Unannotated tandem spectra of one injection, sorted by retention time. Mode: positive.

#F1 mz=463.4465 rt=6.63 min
# m/z,intensidad
156.077,999
204.810,866
208.916,650
232.079,633
239.171,633
251.081,733
265.090,616
268.000,716
300.143,866
309.081,683
312.268,949
337.149,683
346.021,899
353.856,733
383.853,650
393.203,600
393.293,733
402.964,716
405.068,783
405.216,883
444.308,833
461.272,749

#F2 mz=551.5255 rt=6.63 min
# m/z,intensidad
114.102,411
169.081,573
199.097,544
244.122,485
304.970,617
324.132,559
332.006,470
346.873,470
355.013,514
374.829,602
432.018,411
433.827,573
455.007,647
465.246,999
472.349,588
485.950,720
489.170,573
504.604,411
516.951,382
531.386,632
536.982,867
545.848,602

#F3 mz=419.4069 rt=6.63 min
# m/z,intensidad
142.941,435
145.085,478
162.054,724
194.998,478
199.157,796
256.100,463
266.819,608
304.130,463
312.300,550
325.965,377
326.857,536
354.006,391
354.230,521
354.893,420
357.210,463
376.197,550
383.261,391
414.127,825
417.036,550
417.279,449
417.387,999

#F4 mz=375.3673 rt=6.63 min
# m/z,intensidad
163.081,240
168.045,999
201.015,919
232.125,799
268.209,899
283.011,699
290.081,519
293.247,699
329.203,619
331.035,340
343.963,639
358.060,639
373.247,939

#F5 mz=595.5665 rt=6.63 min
# m/z,intensidad
136.054,999
151.831,440
175.107,644
177.114,491
272.938,288
273.174,372
280.990,491
315.218,897
369.084,508
378.826,677
399.055,610
415.262,610
456.919,695
463.269,881
496.870,593
497.798,779
515.039,406
542.196,542
549.368,389
578.943,491

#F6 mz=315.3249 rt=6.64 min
# m/z,intensidad
135.004,999
188.054,468
202.252,392
234.757,63
275.019,417
313.211,582

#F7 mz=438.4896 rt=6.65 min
# m/z,intensidad
128.959,263
135.014,999
212.103,263
240.048,719
270.982,543
282.968,263
301.112,631
309.273,666
309.304,666
315.183,701
316.994,508
323.302,806
353.018,736
356.165,631
376.004,596
382.681,946
436.301,701

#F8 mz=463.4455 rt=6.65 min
# m/z,intensidad
119.973,589
126.992,540
200.786,999
273.178,360
301.057,819
303.135,557
317.061,819
317.182,934
332.746,672
336.915,688
379.074,360
384.212,491
385.196,393
386.274,655
394.913,606
424.008,524
429.067,803
435.482,278
443.143,475
443.818,491
457.306,672
458.967,442

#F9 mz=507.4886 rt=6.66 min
# m/z,intensidad
169.086,999
201.845,734
204.135,958
218.076,835
245.791,754
266.166,795
284.000,469
301.789,795
351.148,795
354.830,958
396.064,591
429.376,673
435.935,632
438.352,856
450.792,734
450.849,652
462.824,591
483.226,979
487.060,713
490.809,611
501.346,937
505.435,876

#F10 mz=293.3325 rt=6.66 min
# m/z,intensidad
115.907,23
115.988,62
129.052,117
140.108,140
142.071,39
142.152,183
146.895,105
149.864,140
154.938,55
160.134,999
167.911,148
174.024,129
179.073,35
181.052,156
243.992,144
245.031,105
274.228,129

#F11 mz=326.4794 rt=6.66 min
# m/z,intensidad
84.103,349
124.001,558
146.967,476
266.212,441
285.111,372
285.277,999
286.971,569
303.291,465

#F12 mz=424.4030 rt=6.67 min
# m/z,intensidad
154.093,908
206.127,835
225.154,745
244.984,690
254.146,926
265.949,545
271.946,890
288.947,835
303.964,635
305.099,999
308.969,708
309.301,527
314.999,890
324.182,617
334.058,745
340.228,763
385.172,672
385.223,799
402.158,599
413.286,908
421.962,617
422.228,708

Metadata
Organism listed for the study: Homo sapiens
Instrument: maXis
Preparation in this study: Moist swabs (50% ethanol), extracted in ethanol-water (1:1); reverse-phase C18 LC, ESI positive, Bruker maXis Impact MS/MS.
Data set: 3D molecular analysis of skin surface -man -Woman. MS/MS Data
